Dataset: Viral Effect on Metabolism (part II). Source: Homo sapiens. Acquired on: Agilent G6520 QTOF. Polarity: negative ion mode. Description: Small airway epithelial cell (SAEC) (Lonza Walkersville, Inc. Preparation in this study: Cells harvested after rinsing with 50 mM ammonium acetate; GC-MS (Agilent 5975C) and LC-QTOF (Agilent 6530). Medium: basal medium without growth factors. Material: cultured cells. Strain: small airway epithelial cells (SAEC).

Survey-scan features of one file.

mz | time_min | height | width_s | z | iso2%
255.027 | 14.13 | 3.2e3 | 51 | - | -
289.115 | 14.13 | 2.6e3 | 8 | - | -
397.156 | 14.13 | 2.2e3 | 57 | - | -
263.105 | 14.13 | 1.8e3 | 45 | - | -
591.335 | 14.13 | 1.8e3 | 94 | - | -
409.281 | 14.13 | 1.6e3 | 9 | - | -
174.060 | 14.15 | 3.5e3 | 125 | - | -
330.982 | 14.15 | 2.8e3 | 79 | - | -
286.049 | 14.16 | 2.1e3 | 148 | - | -
621.356 | 14.16 | 2.0e3 | 104 | - | -
516.298 | 14.16 | 1.8e3 | 24 | - | -
211.064 | 14.16 | 1.7e3 | 23 | - | -
461.291 | 14.18 | 4.0e3 | 314 | - | -
530.301 | 14.18 | 1.6e3 | 25 | - | -
271.023 | 14.20 | 3.4e3 | 14 | - | -
463.288 | 14.20 | 3.2e3 | 30 | - | -
445.286 | 14.20 | 1.8e3 | 6 | - | -
377.191 | 14.20 | 1.7e3 | 28 | - | -
529.287 | 14.21 | 1.9e3 | 7 | - | -
477.323 | 14.21 | 1.8e3 | 51 | - | -
446.258 | 14.21 | 1.8e3 | 13 | - | -
501.267 | 14.21 | 1.7e3 | 19 | - | -
505.277 | 14.21 | 1.7e3 | 39 | - | -
365.111 | 14.23 | 2.2e3 | 80 | - | -
295.182 | 14.23 | 1.9e3 | 31 | - | -
499.282 | 14.23 | 1.7e3 | 29 | - | -
174.988 | 14.25 | 2.0e3 | 57 | - | -
503.283 | 14.25 | 1.7e3 | 9 | - | -
448.270 | 14.26 | 3.0e3 | 318 | - | -
339.034 | 14.26 | 1.9e3 | 104 | - | -
511.285 | 14.28 | 2.0e3 | 6 | - | -
419.254 | 14.28 | 1.8e3 | 14 | - | -
380.976 | 14.28 | 1.7e3 | 74 | - | -
607.384 | 14.30 | 5.2e3 | 336 | - | -
202.055 | 14.30 | 4.0e3 | 89 | - | -
120.037 | 14.31 | 3.1e3 | 13 | - | -
225.072 | 14.31 | 1.7e3 | 7 | - | -
254.026 | 14.31 | 1.7e3 | 18 | - | -
495.273 | 14.33 | 2.0e3 | 27 | - | -
61.990 | 14.35 | 3.3e3 | 88 | - | -
365.229 | 14.35 | 3.1e3 | 213 | - | -
258.040 | 14.35 | 1.7e3 | 7 | - | -
253.220 | 14.36 | 1.7e3 | 15 | - | -
423.309 | 14.36 | 1.6e3 | 11 | - | -
334.145 | 14.38 | 2.1e3 | 23 | - | -
501.273 | 14.38 | 1.7e3 | 25 | - | -
220.067 | 14.40 | 3.1e3 | 90 | - | -
291.104 | 14.40 | 2.7e3 | 23 | - | -
347.212 | 14.40 | 2.6e3 | 304 | - | -
263.041 | 14.41 | 2.8e3 | 38 | - | -
460.303 | 14.41 | 2.5e3 | 28 | - | -
540.313 | 14.41 | 2.2e3 | 76 | - | -
415.274 | 14.41 | 1.6e3 | 20 | - | -
291.214 | 14.41 | 1.6e3 | 70 | - | -
271.027 | 14.43 | 3.5e3 | 22 | - | -
497.277 | 14.45 | 2.6e3 | 88 | - | -
311.169 | 14.45 | 1.8e3 | 15 | - | -
262.077 | 14.46 | 2.5e3 | 82 | - | -
277.059 | 14.48 | 1.9e3 | 14 | - | -
171.104 | 14.48 | 1.7e3 | 85 | - | -
516.291 | 14.48 | 1.6e3 | 12 | - | -
305.070 | 14.50 | 3.7e3 | 23 | - | -
253.071 | 14.50 | 3.3e3 | 30 | - | -
274.055 | 14.50 | 2.2e3 | 26 | - | -
625.395 | 14.50 | 1.7e3 | 109 | - | -
174.961 | 14.51 | 3.0e3 | 10 | - | -
445.279 | 14.51 | 2.0e3 | 12 | - | -
511.290 | 14.51 | 1.7e3 | 15 | - | -
174.957 | 14.53 | 3.4e3 | 71 | - | -
232.923 | 14.53 | 2.7e3 | 38 | - | -
513.286 | 14.53 | 1.7e3 | 29 | - | -
325.023 | 14.56 | 2.0e3 | 39 | - | -
194.983 | 14.56 | 1.9e3 | 35 | - | -
227.203 | 14.58 | 2.8e3 | 166 | - | -
120.033 | 14.58 | 2.6e3 | 15 | - | -
335.068 | 14.60 | 5.3e3 | 33 | - | -
351.089 | 14.60 | 2.1e3 | 9 | - | -
388.989 | 14.63 | 1.8e3 | 7 | - | -
403.972 | 14.65 | 2.3e3 | 23 | - | -
372.022 | 14.66 | 4.5e3 | 21 | - | -
367.019 | 14.66 | 2.6e3 | 10 | - | -
289.075 | 14.66 | 1.8e3 | 17 | - | -
160.009 | 14.68 | 4.2e3 | 15 | - | -
210.089 | 14.68 | 3.1e3 | 17 | - | -
179.046 | 14.68 | 2.7e3 | 13 | - | -
262.085 | 14.68 | 2.3e3 | 8 | - | -
167.046 | 14.68 | 2.2e3 | 18 | - | -
260.090 | 14.70 | 4.8e3 | 15 | - | -
145.062 | 14.70 | 3.5e3 | 14 | - | -
964.208 | 14.70 | 3.4e3 | 10 | 1 | 37
197.056 | 14.70 | 2.8e3 | 15 | - | -
242.080 | 14.70 | 2.5e3 | 14 | - | -
1040.058 | 14.70 | 2.3e3 | 6 | - | -
153.068 | 14.70 | 2.3e3 | 14 | - | -
304.057 | 14.70 | 2.1e3 | 18 | - | -
184.110 | 14.70 | 1.8e3 | 13 | - | -
185.059 | 14.70 | 1.7e3 | 14 | - | -
613.160 | 14.71 | 3.9e3 | 11 | 1 | -
155.083 | 14.71 | 3.1e3 | 14 | - | -
689.069 | 14.71 | 3.1e3 | 12 | 1 | 33
146.048 | 14.71 | 2.2e3 | 16 | - | -
198.089 | 14.71 | 2.1e3 | 15 | - | -
572.233 | 14.71 | 2.0e3 | 9 | - | -
410.050 | 14.71 | 2.0e3 | 18 | - | -
141.066 | 14.71 | 1.9e3 | 15 | - | -
982.169 | 14.71 | 1.9e3 | 7 | - | -
381.987 | 14.73 | 3.4e3 | 20 | - | -
1002.161 | 14.73 | 3.2e3 | 11 | 1 | 40
711.051 | 14.73 | 3.0e3 | 15 | - | -
717.062 | 14.73 | 2.6e3 | 15 | 1 | -
986.187 | 14.73 | 2.5e3 | 10 | 1 | 33
635.356 | 14.73 | 2.3e3 | 19 | - | -
1024.144 | 14.73 | 2.0e3 | 12 | 1 | 41
238.083 | 14.75 | 3.4e3 | 12 | - | -
181.061 | 14.75 | 2.3e3 | 17 | - | -
225.075 | 14.75 | 2.0e3 | 28 | - | -
127.053 | 14.75 | 2.0e3 | 14 | - | -
310.073 | 14.75 | 1.9e3 | 14 | - | -
701.087 | 14.75 | 1.8e3 | 15 | - | -
132.998 | 14.81 | 3.3e3 | 162 | - | -
351.044 | 14.81 | 2.8e3 | 9 | - | -
262.082 | 14.81 | 1.9e3 | 14 | - | -
274.064 | 14.81 | 1.8e3 | 6 | - | -
334.144 | 14.81 | 1.8e3 | 14 | - | -
195.035 | 14.83 | 2.3e3 | 9 | - | -
238.085 | 14.83 | 2.0e3 | 6 | - | -
194.986 | 14.83 | 1.7e3 | 6 | - | -
286.102 | 14.86 | 1.9e3 | 113 | - | -
211.066 | 14.86 | 1.8e3 | 24 | - | -
419.266 | 14.86 | 1.7e3 | 7 | - | -
351.092 | 14.88 | 2.1e3 | 10 | - | -
311.172 | 14.95 | 1.7e3 | 22 | - | -
361.190 | 14.96 | 1.7e3 | 59 | - | -
397.156 | 14.96 | 1.6e3 | 11 | - | -
315.221 | 14.96 | 1.6e3 | 12 | - | -
202.058 | 14.98 | 3.8e3 | 39 | - | -
438.966 | 14.98 | 3.7e3 | 39 | - | -
474.281 | 14.98 | 2.6e3 | 49 | - | -
470.254 | 14.98 | 2.0e3 | 24 | - | -
173.034 | 15.00 | 5.0e3 | 8 | - | -
330.984 | 15.00 | 4.3e3 | 81 | - | -
325.187 | 15.00 | 2.2e3 | 79 | - | -
206.075 | 15.00 | 1.9e3 | 11 | - | -
365.116 | 15.00 | 1.9e3 | 11 | - | -
295.181 | 15.00 | 1.8e3 | 39 | - | -
499.282 | 15.00 | 1.7e3 | 51 | - | -
383.037 | 15.01 | 4.2e3 | 10 | - | -
380.977 | 15.01 | 3.2e3 | 54 | - | -
379.095 | 15.01 | 3.1e3 | 39 | - | -
220.890 | 15.01 | 2.2e3 | 58 | - | -
404.232 | 15.01 | 2.0e3 | 104 | - | -
444.246 | 15.01 | 1.6e3 | 26 | - | -
263.038 | 15.03 | 2.8e3 | 25 | - | -
269.046 | 15.03 | 2.0e3 | 18 | - | -
311.177 | 15.03 | 1.6e3 | 8 | - | -
488.963 | 15.06 | 3.5e3 | 44 | - | -
603.348 | 15.06 | 1.9e3 | 239 | - | -
423.275 | 15.06 | 1.9e3 | 46 | - | -
430.247 | 15.06 | 1.9e3 | 69 | - | -
232.924 | 15.08 | 3.2e3 | 28 | - | -
301.235 | 15.08 | 1.7e3 | 48 | - | -
375.182 | 15.10 | 2.4e3 | 133 | - | -
325.026 | 15.10 | 2.1e3 | 20 | - | -
188.942 | 15.11 | 5.2e3 | 22 | - | -
196.996 | 15.11 | 4.8e3 | 82 | - | -
143.109 | 15.11 | 2.3e3 | 238 | - | -
365.112 | 15.11 | 2.0e3 | 38 | - | -
511.284 | 15.11 | 2.0e3 | 26 | - | -
261.129 | 15.11 | 2.0e3 | 20 | - | -
488.284 | 15.11 | 1.6e3 | 38 | - | -
253.218 | 15.15 | 1.8e3 | 97 | - | -
254.025 | 15.15 | 1.7e3 | 19 | - | -
359.202 | 15.16 | 3.1e3 | 119 | - | -
381.185 | 15.16 | 2.7e3 | 31 | - | -
515.293 | 15.16 | 2.4e3 | 45 | - | -
397.158 | 15.16 | 1.8e3 | 22 | - | -
445.283 | 15.18 | 2.0e3 | 45 | - | -
262.078 | 15.20 | 2.3e3 | 43 | - | -
287.226 | 15.20 | 1.9e3 | 12 | - | -
472.259 | 15.20 | 1.6e3 | 50 | - | -
463.292 | 15.21 | 3.1e3 | 57 | - | -
291.103 | 15.21 | 3.0e3 | 48 | - | -
271.082 | 15.21 | 2.7e3 | 97 | - | -
260.109 | 15.21 | 2.4e3 | 9 | - | -
263.104 | 15.21 | 2.0e3 | 20 | - | -
388.971 | 15.23 | 4.9e3 | 34 | - | -
334.146 | 15.23 | 1.9e3 | 60 | - | -
117.001 | 15.23 | 1.6e3 | 15 | - | -
245.114 | 15.25 | 2.2e3 | 9 | - | -
311.173 | 15.25 | 2.1e3 | 21 | - | -
621.358 | 15.25 | 1.9e3 | 91 | - | -
277.057 | 15.25 | 1.9e3 | 26 | - | -
490.298 | 15.25 | 1.8e3 | 27 | - | -
351.094 | 15.25 | 1.8e3 | 58 | - | -
164.015 | 15.25 | 1.6e3 | 6 | - | -
351.015 | 15.26 | 3.8e3 | 10 | - | -
255.028 | 15.26 | 3.4e3 | 45 | - | -
271.026 | 15.26 | 3.4e3 | 27 | - | -
195.036 | 15.26 | 2.2e3 | 46 | - | -
330.041 | 15.26 | 2.0e3 | 8 | - | -
